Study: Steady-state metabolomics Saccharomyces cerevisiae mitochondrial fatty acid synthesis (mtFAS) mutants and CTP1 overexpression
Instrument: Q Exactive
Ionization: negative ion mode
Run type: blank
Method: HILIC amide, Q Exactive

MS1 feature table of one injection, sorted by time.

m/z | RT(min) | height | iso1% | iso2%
123.040 | 3.63 | 1.0e6 | - | -
122.040 | 3.63 | 8.5e5 | - | -
106.018 | 3.63 | 8.3e5 | - | -
118.045 | 3.63 | 7.8e5 | - | -
163.026 | 3.64 | 1.6e6 | - | -
128.013 | 3.64 | 1.2e6 | - | -
131.013 | 3.64 | 8.0e5 | - | -
134.895 | 3.65 | 3.8e6 | - | -
112.004 | 3.66 | 7.7e5 | - | -
254.116 | 3.67 | 2.0e6 | - | -
202.110 | 3.67 | 1.9e6 | - | -
149.084 | 3.67 | 1.7e6 | - | -
270.111 | 3.67 | 1.7e6 | - | -
281.127 | 3.67 | 1.1e6 | - | -
210.042 | 3.67 | 1.0e6 | - | -
202.037 | 3.67 | 9.0e5 | - | -
277.121 | 3.67 | 8.4e5 | - | -
312.121 | 3.67 | 7.7e5 | - | -
153.031 | 3.68 | 9.5e5 | - | -
203.069 | 3.68 | 8.0e5 | - | -
134.895 | 3.70 | 3.2e6 | - | -
145.016 | 3.70 | 3.3e6 | - | -
101.000 | 3.70 | 1.7e6 | - | -
90.013 | 3.70 | 1.5e6 | - | -
106.046 | 3.70 | 1.4e6 | - | -
91.013 | 3.70 | 1.3e6 | - | -
107.013 | 3.70 | 1.3e6 | - | -
172.027 | 3.70 | 1.3e6 | - | -
134.000 | 3.70 | 1.1e6 | - | -
169.040 | 3.71 | 1.3e6 | - | -
161.011 | 3.71 | 8.7e5 | - | -
82.030 | 3.72 | 3.9e6 | - | -
267.100 | 3.72 | 2.9e6 | - | -
293.127 | 3.72 | 2.2e6 | - | -
290.116 | 3.72 | 2.0e6 | - | -
211.063 | 3.72 | 2.0e6 | - | -
292.132 | 3.72 | 1.9e6 | - | -
317.127 | 3.72 | 1.6e6 | - | -
221.058 | 3.72 | 1.6e6 | - | -
175.099 | 3.72 | 1.6e6 | - | -
